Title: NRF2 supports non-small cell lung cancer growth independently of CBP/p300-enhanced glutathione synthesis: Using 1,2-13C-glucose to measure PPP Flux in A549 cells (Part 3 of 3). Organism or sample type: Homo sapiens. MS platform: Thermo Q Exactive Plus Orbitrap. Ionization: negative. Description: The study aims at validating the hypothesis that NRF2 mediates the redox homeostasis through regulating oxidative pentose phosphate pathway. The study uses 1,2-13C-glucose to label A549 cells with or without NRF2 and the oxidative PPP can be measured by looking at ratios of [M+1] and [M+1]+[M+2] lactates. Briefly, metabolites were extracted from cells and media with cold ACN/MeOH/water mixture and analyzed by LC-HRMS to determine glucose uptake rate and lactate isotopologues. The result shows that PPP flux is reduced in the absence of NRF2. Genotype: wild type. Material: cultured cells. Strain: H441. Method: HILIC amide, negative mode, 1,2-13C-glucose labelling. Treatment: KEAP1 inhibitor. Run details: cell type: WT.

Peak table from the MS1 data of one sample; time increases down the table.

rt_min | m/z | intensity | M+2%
4.67 | 391.842 | 1.7e6 | -
4.67 | 426.857 | 1.7e6 | -
4.67 | 533.783 | 1.6e6 | -
4.67 | 421.853 | 1.5e6 | -
4.67 | 288.887 | 1.2e6 | -
4.67 | 593.763 | 1.1e6 | -
4.67 | 604.754 | 8.8e5 | -
4.67 | 604.795 | 7.0e5 | -
4.67 | 460.818 | 5.1e5 | -
4.67 | 277.033 | 4.8e5 | -
4.67 | 431.825 | 4.3e5 | -
4.68 | 380.935 | 4.8e6 | -
4.68 | 246.960 | 4.7e6 | -
4.68 | 280.921 | 3.9e6 | -
4.68 | 302.903 | 3.9e6 | -
4.68 | 418.891 | 3.3e6 | -
4.68 | 489.819 | 3.2e6 | -
4.68 | 538.808 | 3.0e6 | -
4.68 | 549.799 | 2.9e6 | -
4.68 | 467.837 | 2.7e6 | -
4.68 | 609.778 | 2.3e6 | -
4.68 | 125.042 | 1.3e6 | -
4.68 | 366.919 | 1.3e6 | -
4.68 | 658.767 | 1.2e6 | -
4.68 | 740.728 | 1.1e6 | -
4.68 | 362.841 | 1.1e6 | -
4.68 | 631.760 | 1.1e6 | -
4.68 | 582.813 | 1.0e6 | -
4.68 | 418.849 | 9.2e5 | -
4.68 | 762.710 | 8.5e5 | -
4.68 | 578.810 | 4.4e5 | -
4.68 | 360.874 | 4.4e5 | -
4.68 | 134.036 | 4.0e5 | -
4.68 | 403.920 | 4.0e5 | -
4.68 | 146.946 | 3.7e5 | -
4.68 | 220.899 | 4.4e6 | -
4.68 | 527.817 | 3.6e6 | -
4.68 | 696.765 | 3.3e6 | -
4.68 | 340.859 | 3.1e6 | -
4.68 | 284.916 | 2.9e6 | -
4.68 | 565.814 | 2.9e6 | -
4.68 | 516.826 | 2.9e6 | -
4.68 | 718.746 | 2.2e6 | -
4.68 | 587.796 | 2.0e6 | -
4.68 | 647.776 | 1.5e6 | -
4.68 | 636.785 | 1.4e6 | -
4.68 | 404.875 | 1.2e6 | -
4.68 | 685.773 | 1.1e6 | -
4.68 | 266.905 | 1.0e6 | -
4.68 | 162.998 | 1.0e6 | -
4.68 | 322.848 | 8.4e5 | -
4.68 | 560.831 | 7.9e5 | -
4.68 | 438.836 | 6.7e5 | -
4.68 | 734.762 | 6.7e5 | -
4.68 | 64.090 | 5.3e5 | -
4.68 | 266.984 | 4.1e5 | -
4.69 | 674.782 | 4.5e6 | -
4.69 | 614.803 | 2.9e6 | -
4.69 | 625.793 | 2.2e6 | -
4.69 | 543.832 | 1.2e6 | -
4.69 | 458.851 | 8.3e5 | -
4.69 | 712.780 | 7.1e5 | -
4.69 | 505.835 | 6.9e5 | -
4.69 | 338.891 | 6.5e5 | -
4.69 | 222.936 | 5.3e5 | -
4.69 | 245.002 | 4.1e5 | -
4.69 | 184.980 | 3.8e5 | -
4.69 | 318.877 | 4.6e6 | -
4.69 | 652.801 | 4.1e6 | -
4.69 | 603.812 | 3.0e6 | -
4.69 | 592.821 | 1.9e6 | -
4.69 | 663.791 | 1.4e6 | -
4.69 | 772.759 | 8.2e5 | -
4.69 | 436.868 | 7.7e5 | -
4.69 | 794.741 | 6.0e5 | -
4.69 | 300.866 | 4.0e5 | -
4.69 | 154.927 | 2.9e5 | -
4.70 | 630.818 | 2.0e6 | -
4.70 | 316.910 | 1.5e6 | -
4.70 | 641.809 | 1.3e6 | -
4.70 | 175.035 | 1.3e6 | -
4.70 | 750.777 | 7.7e5 | -
4.70 | 701.789 | 7.0e5 | -
4.70 | 195.950 | 6.0e5 | -
4.70 | 296.895 | 3.5e6 | -
4.70 | 218.932 | 1.4e6 | -
4.70 | 91.030 | 1.4e6 | -
4.70 | 182.943 | 7.0e5 | -
4.71 | 510.859 | 1.0e6 | -
4.71 | 317.058 | 5.3e5 | -
4.71 | 294.928 | 5.2e5 | -
4.71 | 436.828 | 2.4e6 | -
4.71 | 314.048 | 2.0e6 | -
4.71 | 95.980 | 7.1e5 | -
4.71 | 412.025 | 6.7e5 | -
4.71 | 556.787 | 3.8e5 | -
4.72 | 196.950 | 4.2e6 | -
4.72 | 178.939 | 2.4e6 | -
4.72 | 316.869 | 1.2e6 | -
4.72 | 90.046 | 9.4e5 | -
4.72 | 534.805 | 7.8e5 | -
4.72 | 258.038 | 7.6e5 | -
4.72 | 177.939 | 7.5e5 | -
4.72 | 316.054 | 7.4e5 | -
4.72 | 313.044 | 4.8e5 | -
4.72 | 339.904 | 4.2e5 | -
4.72 | 61.017 | 4.7e6 | -
4.72 | 278.950 | 3.8e6 | -
4.72 | 114.055 | 2.9e6 | -
4.72 | 512.823 | 1.6e6 | -
4.72 | 337.906 | 7.9e5 | -
4.72 | 150.979 | 6.1e5 | -
4.72 | 330.879 | 5.3e5 | -
4.72 | 232.902 | 4.8e5 | -
4.72 | 261.029 | 4.1e5 | -
4.72 | 404.053 | 3.8e5 | -
4.72 | 272.089 | 3.0e5 | -
4.73 | 563.124 | 4.6e6 | 12
4.73 | 334.880 | 3.7e6 | -
4.73 | 266.968 | 2.5e6 | -
4.73 | 176.944 | 9.3e5 | -
4.73 | 114.935 | 7.7e5 | -
4.73 | 376.927 | 4.2e5 | -
4.73 | 306.077 | 2.6e6 | -
4.73 | 138.979 | 1.8e6 | -
4.73 | 236.902 | 1.4e6 | -
4.73 | 238.964 | 5.5e5 | -
4.73 | 201.016 | 4.8e5 | -
4.73 | 394.846 | 3.4e5 | -
4.73 | 356.862 | 3.0e5 | -
4.74 | 96.959 | 2.8e6 | -
4.74 | 142.019 | 1.8e6 | -
4.74 | 236.957 | 9.9e5 | -
4.74 | 281.058 | 7.7e5 | -
4.74 | 321.087 | 7.4e5 | -
4.74 | 234.029 | 7.0e5 | -
4.74 | 74.023 | 5.2e5 | -
4.74 | 123.901 | 4.7e5 | -
4.74 | 194.900 | 4.5e5 | -
4.74 | 427.007 | 4.4e5 | -
4.74 | 314.880 | 4.2e5 | -
4.74 | 340.995 | 3.8e5 | -
4.74 | 338.989 | 3.5e5 | -
4.74 | 345.142 | 3.5e5 | -
4.74 | 141.010 | 3.1e5 | -
4.74 | 209.009 | 2.9e6 | -
4.74 | 327.992 | 2.4e6 | 26
4.74 | 268.974 | 1.5e6 | -
4.74 | 197.894 | 1.4e6 | -
4.74 | 178.884 | 1.3e6 | -
4.74 | 165.018 | 1.1e6 | -
4.74 | 140.986 | 1.1e6 | -
4.74 | 189.040 | 9.4e5 | -
4.74 | 136.023 | 7.8e5 | -
4.74 | 198.893 | 3.2e5 | -
4.74 | 60.019 | 3.2e5 | -
4.74 | 328.046 | 3.1e5 | -
4.74 | 253.039 | 3.0e5 | -
4.74 | 230.991 | 2.9e5 | -
4.75 | 134.017 | 3.1e6 | -
4.75 | 229.012 | 1.1e6 | -
4.75 | 326.981 | 6.9e5 | -
4.75 | 217.083 | 4.0e5 | -
4.75 | 233.025 | 6.4e5 | -
4.75 | 477.098 | 5.4e5 | -
4.75 | 276.895 | 3.7e5 | -
4.75 | 203.067 | 3.0e5 | -
4.76 | 632.070 | 1.3e6 | 32
4.76 | 406.005 | 1.1e6 | -
4.76 | 407.008 | 9.2e5 | -
4.76 | 67.565 | 3.6e6 | -
4.76 | 67.454 | 2.7e6 | -
4.76 | 67.565 | 8.4e5 | -
4.76 | 429.058 | 8.3e5 | -
4.76 | 475.091 | 5.3e5 | -
4.76 | 146.045 | 4.8e5 | -
4.77 | 305.544 | 1.8e6 | -
4.77 | 119.016 | 1.4e6 | -
4.77 | 111.019 | 9.4e5 | -
4.77 | 726.034 | 8.4e5 | 53
4.77 | 274.042 | 6.3e5 | -
4.77 | 343.091 | 5.5e5 | -
4.77 | 606.549 | 4.2e5 | -
4.77 | 353.078 | 3.9e5 | -
4.77 | 282.038 | 3.7e5 | -
4.77 | 278.055 | 3.7e5 | -
4.77 | 638.225 | 3.2e5 | -
4.77 | 635.080 | 3.1e5 | -
4.77 | 255.913 | 3.0e5 | -
4.77 | 494.047 | 2.9e5 | -
4.77 | 563.069 | 2.8e5 | -
4.77 | 304.540 | 4.3e6 | -
4.77 | 67.789 | 2.0e6 | -
4.77 | 67.677 | 1.8e6 | -
4.77 | 275.045 | 1.3e6 | -
4.77 | 67.900 | 9.4e5 | -
4.77 | 68.012 | 6.9e5 | -
4.77 | 277.052 | 5.4e5 | -
4.77 | 67.788 | 4.8e5 | -
4.77 | 151.520 | 3.9e5 | -
4.77 | 68.123 | 3.3e5 | -
4.78 | 67.454 | 2.7e6 | -
4.78 | 198.983 | 2.4e6 | -
4.78 | 175.946 | 7.3e5 | -
4.78 | 636.218 | 4.9e5 | -
4.78 | 273.038 | 4.7e5 | -
4.78 | 133.009 | 4.7e5 | -
4.78 | 243.099 | 4.0e5 | -
4.78 | 254.913 | 3.8e6 | -
4.78 | 67.342 | 1.9e6 | -
4.78 | 760.079 | 1.5e6 | -
4.78 | 91.030 | 1.5e6 | -
4.78 | 202.071 | 1.3e6 | -
4.78 | 136.023 | 1.2e6 | -
4.78 | 276.048 | 7.1e5 | -
4.78 | 133.007 | 6.1e5 | -
4.78 | 262.093 | 6.0e5 | -
4.78 | 204.078 | 4.7e5 | -
4.78 | 314.880 | 4.0e5 | -
4.78 | 131.034 | 3.5e5 | -
4.78 | 646.584 | 3.0e5 | -
4.78 | 665.113 | 3.8e6 | -
4.78 | 89.023 | 3.6e6 | -
4.78 | 112.936 | 2.7e6 | -
4.78 | 761.083 | 1.3e6 | -
4.78 | 762.086 | 1.3e6 | 77
4.78 | 664.610 | 5.1e5 | -
4.78 | 252.924 | 2.8e5 | -
4.79 | 663.106 | 4.9e6 | -
4.79 | 664.109 | 4.8e6 | -
4.79 | 543.064 | 4.1e6 | -
4.79 | 544.067 | 4.0e6 | -
4.79 | 666.116 | 3.9e6 | 33
4.79 | 398.026 | 1.8e6 | -
4.79 | 165.040 | 1.2e6 | -
4.79 | 171.040 | 9.2e5 | -
4.79 | 400.033 | 5.7e5 | -
4.79 | 665.615 | 3.7e5 | -
4.79 | 662.604 | 3.4e5 | -
4.79 | 234.914 | 3.3e5 | -
4.79 | 195.050 | 3.8e6 | -
4.79 | 149.008 | 2.3e6 | -
4.79 | 196.054 | 1.5e6 | -
4.79 | 546.074 | 1.4e6 | -
4.79 | 166.043 | 1.0e6 | 24
4.79 | 117.009 | 9.9e5 | -
4.79 | 304.062 | 8.6e5 | -
4.79 | 133.062 | 8.4e5 | -
4.79 | 163.024 | 5.2e5 | -
4.79 | 548.081 | 4.4e5 | -
4.79 | 189.051 | 3.2e5 | -
4.80 | 135.029 | 1.7e6 | -
4.80 | 136.023 | 1.6e6 | -
4.80 | 133.008 | 9.6e5 | -
4.80 | 353.030 | 6.2e5 | -
4.80 | 663.607 | 6.0e5 | -
4.80 | 147.029 | 5.7e5 | -
4.80 | 248.023 | 3.5e5 | -
4.80 | 367.056 | 2.9e5 | -
4.80 | 89.023 | 4.2e6 | -
4.80 | 233.078 | 9.7e5 | -
4.80 | 179.019 | 4.8e5 | -
4.81 | 114.932 | 2.3e6 | -
4.81 | 134.046 | 2.2e6 | -
4.81 | 232.031 | 1.1e6 | 21
4.81 | 121.040 | 4.2e5 | -
4.81 | 399.974 | 4.1e5 | -
4.81 | 415.077 | 7.5e5 | -
4.81 | 431.044 | 5.7e5 | -
4.81 | 113.935 | 4.9e5 | -
4.81 | 226.986 | 4.6e5 | -
4.81 | 168.042 | 3.5e5 | -
4.81 | 192.022 | 3.0e5 | -
4.82 | 132.963 | 1.0e6 | -
4.82 | 196.074 | 9.2e5 | -
4.82 | 199.000 | 7.2e5 | -
4.82 | 352.046 | 5.6e5 | -
4.82 | 291.084 | 5.2e5 | -
4.82 | 225.099 | 3.7e5 | -
4.82 | 296.978 | 2.8e5 | -
4.82 | 337.035 | 2.6e6 | 7
4.82 | 566.124 | 2.1e6 | 14
4.82 | 282.558 | 1.8e6 | -
4.82 | 535.037 | 1.4e6 | -
4.82 | 537.044 | 8.8e5 | 26
4.82 | 322.045 | 8.7e5 | 22
4.82 | 613.140 | 8.1e5 | -
4.82 | 197.894 | 6.5e5 | -
4.82 | 388.066 | 6.5e5 | -
4.82 | 268.916 | 5.9e5 | -
4.82 | 615.147 | 5.2e5 | 43
4.82 | 317.986 | 4.5e5 | -
4.82 | 390.072 | 3.7e5 | -
4.82 | 283.561 | 3.4e5 | -
4.82 | 404.033 | 3.2e5 | -
4.82 | 120.021 | 3.2e5 | -
4.82 | 161.008 | 3.0e5 | -
4.82 | 330.034 | 2.8e5 | -
4.82 | 125.899 | 2.8e5 | -
4.83 | 307.115 | 6.6e5 | -
4.83 | 473.082 | 3.8e5 | -
4.83 | 231.027 | 3.5e5 | -
4.83 | 141.011 | 3.0e5 | -
4.83 | 475.088 | 2.8e5 | -
4.83 | 193.026 | 7.5e5 | -
4.83 | 336.888 | 3.8e5 | -
4.83 | 270.923 | 3.8e5 | -
4.83 | 194.900 | 3.3e5 | -
4.83 | 229.083 | 3.0e5 | -
4.84 | 114.055 | 2.7e6 | -
4.84 | 116.071 | 1.1e6 | -
4.84 | 87.008 | 4.3e5 | -
4.84 | 324.973 | 4.2e5 | -
4.84 | 194.905 | 4.2e5 | -
4.84 | 235.056 | 3.1e5 | -
4.84 | 298.926 | 3.0e5 | -
4.84 | 303.083 | 1.6e6 | 22
4.84 | 133.008 | 9.1e5 | -
4.84 | 265.043 | 7.0e5 | -
4.84 | 326.980 | 5.4e5 | -
4.84 | 252.952 | 4.6e5 | -
4.84 | 125.899 | 4.3e5 | -
4.84 | 417.012 | 3.2e5 | -
4.85 | 89.023 | 4.4e6 | -
4.85 | 254.900 | 4.3e6 | -
4.85 | 256.907 | 3.6e6 | -
4.85 | 312.964 | 3.1e6 | -
4.85 | 91.030 | 1.9e6 | -
4.85 | 310.958 | 1.8e6 | -
4.85 | 314.971 | 1.4e6 | -
4.85 | 325.035 | 1.3e6 | -
4.85 | 117.009 | 1.1e6 | -
4.85 | 114.935 | 1.1e6 | -
4.85 | 117.018 | 8.8e5 | -
4.85 | 225.008 | 6.9e5 | -
4.85 | 487.100 | 5.3e5 | -
4.85 | 255.900 | 4.2e5 | -
4.85 | 138.970 | 4.2e5 | -
4.85 | 257.907 | 3.7e5 | -
4.85 | 356.991 | 3.5e5 | -
4.85 | 585.078 | 3.3e5 | -
4.85 | 459.066 | 3.0e5 | -
4.85 | 461.073 | 2.8e5 | -
4.85 | 342.975 | 1.3e6 | -
4.85 | 178.884 | 1.0e6 | -
4.85 | 491.049 | 8.5e5 | -
4.85 | 547.121 | 7.9e5 | 15
4.85 | 340.968 | 7.8e5 | -
4.85 | 116.933 | 6.5e5 | -
4.85 | 286.918 | 6.3e5 | -
4.85 | 489.042 | 5.7e5 | -
4.85 | 432.985 | 5.0e5 | -
4.85 | 98.973 | 5.0e5 | -
4.85 | 136.963 | 4.5e5 | -
4.85 | 251.020 | 3.2e5 | -
4.86 | 61.017 | 4.9e6 | -
4.86 | 503.048 | 8.7e5 | -
4.86 | 344.981 | 4.9e5 | -
4.86 | 415.063 | 4.9e5 | -
4.86 | 372.985 | 3.4e5 | -
4.86 | 519.053 | 3.1e5 | -
4.86 | 521.059 | 2.9e5 | -
4.86 | 324.964 | 3.2e6 | -
4.86 | 266.900 | 3.0e6 | 4
4.86 | 322.958 | 2.2e6 | -
4.86 | 354.975 | 1.8e6 | -
4.86 | 326.971 | 1.3e6 | -
4.86 | 284.911 | 1.0e6 | -
4.86 | 501.042 | 6.9e5 | -
4.86 | 356.981 | 5.9e5 | -
4.86 | 234.941 | 4.6e5 | -
4.87 | 336.964 | 3.5e6 | -
4.87 | 114.055 | 2.6e6 | -
4.87 | 334.958 | 2.5e6 | -
4.87 | 268.907 | 2.4e6 | -
4.87 | 338.971 | 1.4e6 | -
4.87 | 352.968 | 1.0e6 | -
4.87 | 150.970 | 7.1e5 | -
4.87 | 248.948 | 3.8e5 | -
4.87 | 246.941 | 3.6e5 | -
4.87 | 236.948 | 3.5e5 | -
4.87 | 291.971 | 3.3e5 | -
4.87 | 246.959 | 3.2e5 | -
4.87 | 63.118 | 2.9e5 | -
4.87 | 148.964 | 8.3e5 | -
4.87 | 431.027 | 7.1e5 | -
4.87 | 244.952 | 5.1e5 | -
4.87 | 201.051 | 3.2e5 | -
4.88 | 282.953 | 5.0e6 | 4
4.88 | 284.960 | 3.3e6 | -
4.88 | 565.048 | 1.8e6 | -
4.88 | 566.051 | 1.8e6 | -
4.88 | 589.037 | 1.1e6 | -
4.88 | 225.004 | 9.1e5 | -
4.88 | 63.007 | 7.5e5 | -
4.88 | 457.050 | 6.9e5 | -
4.88 | 63.119 | 5.0e5 | -
4.88 | 402.995 | 4.7e5 | -
4.88 | 63.230 | 3.7e5 | -
4.88 | 116.042 | 3.2e5 | -
